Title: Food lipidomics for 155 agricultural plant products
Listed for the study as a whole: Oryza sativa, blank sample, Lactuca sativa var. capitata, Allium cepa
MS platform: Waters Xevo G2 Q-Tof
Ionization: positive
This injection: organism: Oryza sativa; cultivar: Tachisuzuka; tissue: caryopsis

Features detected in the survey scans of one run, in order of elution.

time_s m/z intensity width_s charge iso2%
356 213.147 6.7e2 3 - -
356 205.087 8.8e2 6 - -
356 421.321 6.9e2 2 - -
356 211.097 6.1e2 3 - -
356 811.622 9.2e2 3 - -
356 237.171 7.5e2 4 - -
356 934.725 6.2e2 3 - -
357 825.605 1.1e3 5 - -
357 811.634 8.3e2 3 - -
357 193.143 7.3e2 3 - -
357 255.124 6.2e2 4 - -
357 246.170 6.0e2 2 - -
357 309.216 1.3e3 1 - -
357 806.660 1.3e3 2 1 -
357 151.097 8.3e2 5 - -
357 413.265 6.3e2 7 - -
357 887.559 1.8e3 2 1 -
357 806.672 1.3e3 4 - -
357 874.724 9.9e2 3 - -
357 895.694 8.3e2 6 - -
357 969.773 6.4e2 4 - -
357 931.758 1.0e3 2 - -
357 927.759 9.7e2 4 - -
357 288.181 6.8e2 4 - -
358 931.771 1.5e3 9 - -
358 806.684 1.1e3 3 - -
358 185.119 1.0e3 17 - -
358 229.143 9.4e2 3 - -
358 826.612 8.0e2 1 - -
358 139.047 8.0e2 3 - -
358 111.078 7.2e2 2 - -
358 244.157 6.2e2 2 - -
358 182.191 6.1e2 5 - -
358 239.125 5.9e2 2 - -
358 1021.791 1.4e3 3 1 -
358 199.170 6.1e2 6 - -
358 139.074 6.0e2 2 - -
359 201.112 9.8e2 2 - -
359 225.112 8.5e2 5 - -
359 243.124 7.5e2 2 - -
359 311.295 6.6e2 3 - -
359 894.707 1.7e3 1 - -
359 1004.791 9.2e2 1 - -
359 272.148 6.5e2 1 - -
359 1023.792 6.2e2 1 - -
359 195.101 5.9e2 3 - -
359 167.107 9.5e2 5 - -
359 1026.760 6.0e2 4 - -
359 615.570 1.6e3 11 - -
359 926.749 9.5e2 4 - -
359 223.132 7.6e2 3 - -
359 101.059 7.0e2 9 - -
360 207.163 1.0e3 4 - -
360 244.153 6.9e2 2 - -
360 123.081 1.0e3 5 - -
360 229.147 9.8e2 4 - -
360 144.980 6.6e2 3 - -
360 293.195 6.2e2 3 - -
360 153.089 6.0e2 2 - -
360 171.104 9.1e2 7 - -
360 157.089 8.2e2 1 - -
360 225.108 8.0e2 3 - -
360 199.096 7.1e2 3 - -
360 241.144 6.3e2 5 - -
360 926.728 8.3e2 9 - -
360 1022.812 7.8e2 1 - -
360 255.157 7.1e2 5 - -
360 269.133 6.1e2 3 - -
360 903.563 6.1e2 2 - -
361 283.151 1.4e3 1 - -
361 255.161 9.0e2 7 - -
361 740.630 7.9e2 8 - -
361 444.401 6.6e2 5 - -
361 427.378 1.8e3 14 1 -
361 251.183 1.6e3 4 - -
361 907.694 7.6e2 2 - -
361 129.102 1.5e3 38 - -
361 205.086 8.1e2 4 - -
361 260.148 7.4e2 5 - -
361 153.091 7.2e2 11 - -
361 195.126 1.1e3 5 - -
361 130.160 9.7e2 2 - -
361 157.085 9.2e2 2 - -
361 393.288 7.1e2 8 - -
362 171.131 6.3e2 10 - -
362 137.098 5.9e2 7 - -
362 188.958 1.3e3 5 - -
362 740.639 1.1e3 4 - -
362 102.093 6.6e2 3 - -
362 187.101 6.3e2 8 - -
362 269.248 6.2e2 4 - -
363 185.115 7.9e2 6 - -
363 449.341 6.6e2 8 - -
363 903.739 1.2e3 8 - -
363 875.616 1.1e3 3 - -
363 197.117 1.0e3 12 - -
363 766.664 8.9e2 3 - -
363 309.223 7.2e2 3 - -
363 225.153 7.1e2 9 - -
363 475.312 6.1e2 3 - -
364 741.624 6.3e2 4 - -
365 804.677 1.4e3 4 - -
365 428.420 1.3e3 5 - -
365 950.768 1.1e3 4 - -
365 805.663 7.4e2 8 - -
365 716.519 6.6e2 7 - -
365 173.079 6.4e2 9 - -
365 271.187 6.1e2 6 - -
366 681.609 1.7e3 5 - -
366 902.750 1.4e3 11 - -
366 645.540 1.3e3 8 - -
366 193.141 1.3e3 5 - -
366 722.605 1.2e3 7 - -
366 664.622 9.9e2 5 - -
366 758.224 8.1e2 6 - -
366 201.113 7.0e2 14 - -
366 724.614 6.9e2 9 1 -
366 262.164 6.6e2 12 - -
367 267.154 9.6e2 9 - -
367 722.627 7.3e2 8 - -
367 246.171 6.7e2 5 - -
367 209.118 5.9e2 14 - -
368 420.321 1.4e3 18 - -
368 338.342 7.8e2 8 - -
368 759.223 6.5e2 7 - -
368 970.785 6.1e2 10 - -
368 908.736 1.4e3 6 1 67
368 157.089 9.8e2 8 - -
368 241.132 9.7e2 8 - -
370 696.650 1.4e3 4 - -
370 932.798 1.7e3 7 - -
370 399.348 1.1e3 7 - -
370 945.771 8.4e2 5 - -
371 944.741 8.9e2 5 - -
372 157.088 1.1e3 24 - -
372 153.094 7.0e2 4 - -
372 151.094 6.5e2 4 - -
372 905.785 1.4e3 3 - -
372 933.785 1.4e3 7 - -
372 980.773 1.0e3 4 - -
372 829.638 7.3e2 2 - -
373 229.140 7.0e2 10 - -
373 997.787 1.8e3 7 - -
373 902.727 1.3e3 5 1 -
374 839.611 1.2e3 6 1 -
374 205.084 8.5e2 12 - -
374 260.148 7.4e2 7 - -
374 244.159 6.0e2 6 - -
375 188.958 1.4e3 16 - -
375 267.149 8.6e2 6 - -
375 193.144 8.4e2 7 - -
375 213.150 7.2e2 17 - -
375 935.722 8.7e2 6 1 -
375 237.179 8.6e2 4 - -
375 167.107 6.1e2 11 - -
376 1002.766 1.0e3 7 - -
376 253.147 8.7e2 5 - -
376 420.303 7.6e2 6 - -
376 187.124 6.6e2 7 - -
376 413.264 6.1e2 7 - -
377 624.628 1.2e3 5 - -
377 253.180 8.7e2 13 - -
377 225.113 6.4e2 10 - -
379 197.115 6.9e2 7 - -
379 171.103 6.6e2 17 - -
380 844.704 1.6e3 6 - -
380 371.308 6.6e2 15 - -
380 195.106 6.1e2 7 - -
381 399.347 1.4e3 20 - -
382 874.576 1.5e3 7 - -
382 506.529 1.4e3 7 - -
382 846.699 1.2e3 9 - -
382 926.743 1.1e3 9 1 -
382 155.108 6.6e2 23 - -
383 880.765 1.6e3 6 - -
383 881.764 1.5e3 5 - -
383 856.721 1.1e3 10 - -
383 262.161 1.0e3 10 - -
383 885.732 8.4e2 9 - -
383 1023.787 7.7e2 10 - -
383 920.729 6.3e2 6 - -
385 821.675 1.4e3 8 - -
385 401.290 1.2e3 6 - -
385 338.338 7.4e2 13 - -
385 402.288 7.2e2 4 - -
385 934.808 7.2e2 9 - -
385 213.110 6.5e2 6 - -
385 245.142 6.0e2 10 - -
385 882.752 6.0e2 8 - -
386 190.957 1.5e3 30 - -
386 480.510 1.3e3 6 - -
386 139.049 8.5e2 9 - -
386 853.664 8.3e2 9 - -
387 862.737 9.9e2 6 - -
387 103.109 9.8e2 6 - -
387 193.147 9.6e2 11 - -
387 873.727 8.9e2 3 - -
387 846.726 8.8e2 5 - -
387 384.351 7.9e2 5 - -
387 903.758 7.7e2 4 - -
387 920.788 6.6e2 7 - -
387 884.694 6.3e2 11 - -
388 195.131 8.6e2 7 - -
388 220.121 7.3e2 5 - -
388 205.085 6.0e2 4 - -
388 913.752 1.5e3 7 - -
388 983.738 6.8e2 5 - -
388 207.160 6.3e2 25 - -
389 861.734 1.6e3 7 - -
389 982.777 7.0e2 4 - -
389 420.327 1.0e3 6 - -
389 413.269 7.2e2 5 - -
389 113.060 6.5e2 3 - -
389 157.086 6.5e2 4 - -
390 872.711 1.0e3 5 - -
390 908.775 9.4e2 5 - -
390 620.583 7.6e2 5 - -
390 830.653 6.2e2 1 - -
390 872.602 7.4e2 2 - -
390 620.567 6.6e2 4 - -
390 267.147 6.0e2 2 - -
390 169.085 1.2e3 3 - -
390 902.741 9.5e2 11 - -
390 806.683 8.2e2 2 - -
390 201.114 8.1e2 19 - -
390 182.189 6.3e2 1 - -
391 913.766 1.8e3 2 - -
391 427.378 1.7e3 9 - -
391 880.646 1.0e3 1 1 -
391 185.122 8.6e2 3 - -
391 151.096 8.3e2 3 - -
391 371.316 7.6e2 2 - -
391 668.644 7.2e2 5 - -
391 888.743 6.2e2 2 - -
391 251.163 6.1e2 3 - -
391 570.527 1.0e3 5 - -
391 911.723 7.1e2 2 - -
391 338.336 6.7e2 2 - -
391 241.145 6.5e2 2 - -
391 879.654 9.1e2 5 - -
391 239.131 6.9e2 1 - -
391 517.290 6.1e2 10 - -
392 167.110 6.6e2 12 - -
392 129.102 1.3e3 19 - -
392 171.149 1.2e3 6 - -
392 450.347 8.2e2 3 - -
392 171.103 7.7e2 2 - -
392 934.736 7.3e2 1 - -
392 187.128 6.6e2 1 - -
392 139.073 6.3e2 2 - -
392 251.188 1.4e3 2 - -
392 225.112 8.5e2 1 - -
392 449.341 7.7e2 5 - -
392 269.140 6.4e2 3 - -
392 229.142 1.1e3 2 - -
392 865.664 9.3e2 2 - -
392 933.718 7.4e2 2 - -
392 157.083 6.3e2 2 - -
393 908.786 1.0e3 2 - -
393 865.683 9.8e2 3 - -
393 123.082 8.1e2 9 - -
393 246.174 6.2e2 4 - -
393 295.189 6.2e2 3 - -
393 211.134 1.7e3 22 - -
393 744.597 8.1e2 2 - -
393 209.117 6.7e2 4 - -
393 280.160 6.1e2 2 - -
393 260.151 6.8e2 5 - -
393 937.745 6.1e2 5 - -
393 893.723 7.9e2 2 - -
394 151.100 8.7e2 1 - -
394 171.099 7.0e2 2 - -
394 229.146 6.9e2 3 - -
394 834.682 1.3e3 2 - -
394 413.262 9.0e2 2 - -
394 225.110 8.4e2 2 - -
394 973.819 8.1e2 2 - -
394 444.403 7.6e2 5 - -
394 201.118 7.1e2 3 - -
394 907.804 6.8e2 2 - -
394 908.707 9.1e2 2 - -
395 199.130 1.1e3 3 - -
395 288.181 9.9e2 4 - -
395 371.311 9.2e2 4 - -
395 834.727 8.0e2 2 - -
395 255.161 9.0e2 1 - -
395 668.607 6.2e2 2 - -
395 139.045 6.0e2 2 - -
395 420.312 1.5e3 4 - -
395 141.092 9.0e2 4 - -
395 917.746 7.1e2 2 - -
395 724.618 6.6e2 4 - -
395 738.642 6.3e2 5 - -
395 904.781 6.2e2 4 - -
395 704.643 1.7e3 1 - -
395 735.651 1.1e3 2 - -
395 213.118 1.0e3 3 - -
395 229.143 1.0e3 3 - -
395 905.767 9.4e2 11 - -
395 274.163 8.0e2 8 - -
396 227.125 1.8e3 10 - -
396 734.665 1.7e3 4 - -
396 129.103 1.3e3 8 - -
396 642.601 1.2e3 4 - -
396 185.116 9.6e2 3 - -
396 255.155 6.4e2 7 - -
396 905.747 6.3e2 3 - -
396 227.203 6.2e2 12 - -
396 302.195 6.0e2 4 - -
396 427.380 1.4e3 9 - -
396 684.685 1.0e3 2 - -
397 668.619 1.3e3 6 1 -
397 205.081 1.1e3 4 - -
398 891.711 1.1e3 4 - -
398 832.244 7.9e2 4 1 55
398 167.107 6.9e2 11 - -
398 1031.756 6.3e2 4 - -
398 891.695 1.1e3 8 - -
398 910.730 9.6e2 2 - -
398 926.772 9.4e2 5 - -
398 955.806 6.5e2 6 - -
399 694.668 1.1e3 6 1 -
399 878.725 1.1e3 9 - -
399 832.230 8.0e2 3 1 -
399 207.160 6.6e2 11 - -
399 933.700 1.9e3 6 1 -
399 956.782 1.3e3 3 - -
399 941.800 6.2e2 6 - -
400 1029.758 1.8e3 2 - -
400 260.151 7.4e2 4 - -
400 309.227 6.5e2 4 - -
400 1045.735 6.0e2 4 - -
400 880.750 9.0e2 8 - -
400 241.141 6.0e2 7 - -
401 877.713 1.5e3 3 - -
401 927.769 1.1e3 7 - -
401 371.315 7.1e2 6 - -
402 149.930 1.5e3 5 - -
402 856.673 9.3e2 4 1 -
402 898.712 7.3e2 5 - -
402 887.762 1.8e3 4 - -
402 190.958 1.7e3 7 - -
402 836.731 1.1e3 7 1 -
402 399.337 9.8e2 3 - -
402 429.236 8.0e2 2 - -
402 413.263 6.4e2 4 - -
402 879.714 6.3e2 8 - -
403 1050.810 7.3e2 5 - -
403 933.796 9.9e2 3 - -
403 428.377 6.5e2 4 - -
404 628.601 1.5e3 4 - -
404 157.086 9.8e2 13 - -
404 955.793 6.2e2 2 - -
404 889.779 1.4e3 4 - -
404 420.313 1.1e3 3 1 -
404 371.307 6.3e2 3 - -
404 187.096 5.9e2 6 - -
405 213.111 7.8e2 12 - -
405 199.169 7.5e2 5 - -
405 859.716 1.4e3 5 - -
405 183.102 1.4e3 56 - -
405 519.298 7.7e2 1 - -
405 726.633 1.1e3 2 - -
405 774.273 1.1e3 4 - -
405 115.077 7.5e2 4 - -
405 185.119 7.0e2 10 - -
405 155.106 6.9e2 3 - -
405 139.049 6.4e2 4 - -
406 917.702 1.0e3 1 - -
406 229.141 7.0e2 4 - -
406 280.164 1.1e3 1 - -
406 209.120 1.0e3 1 - -
406 916.794 1.0e3 1 - -
406 399.347 9.5e2 17 - -
406 907.757 8.9e2 3 - -
406 847.703 8.7e2 1 - -
406 207.157 9.1e2 2 - -
406 885.735 8.1e2 3 - -
406 229.145 8.0e2 2 - -
406 933.784 7.6e2 2 - -
406 255.156 7.5e2 4 - -
406 187.131 7.1e2 2 - -
406 201.117 6.7e2 5 - -
406 109.064 6.5e2 2 - -
406 195.118 6.1e2 2 - -
406 772.275 1.6e3 3 1 -
406 907.786 7.9e2 6 - -
406 863.757 7.7e2 16 - -
406 674.641 7.4e2 4 - -
406 195.123 6.4e2 14 - -
406 918.761 6.4e2 3 - -
407 444.403 8.4e2 7 - -
407 945.794 7.6e2 2 - -
407 280.160 7.9e2 8 - -
407 260.148 5.9e2 9 - -
408 699.584 9.8e2 3 - -
408 427.374 1.8e3 11 - -
408 167.101 7.7e2 2 - -
408 909.717 1.1e3 4 - -
408 906.801 9.4e2 6 - -
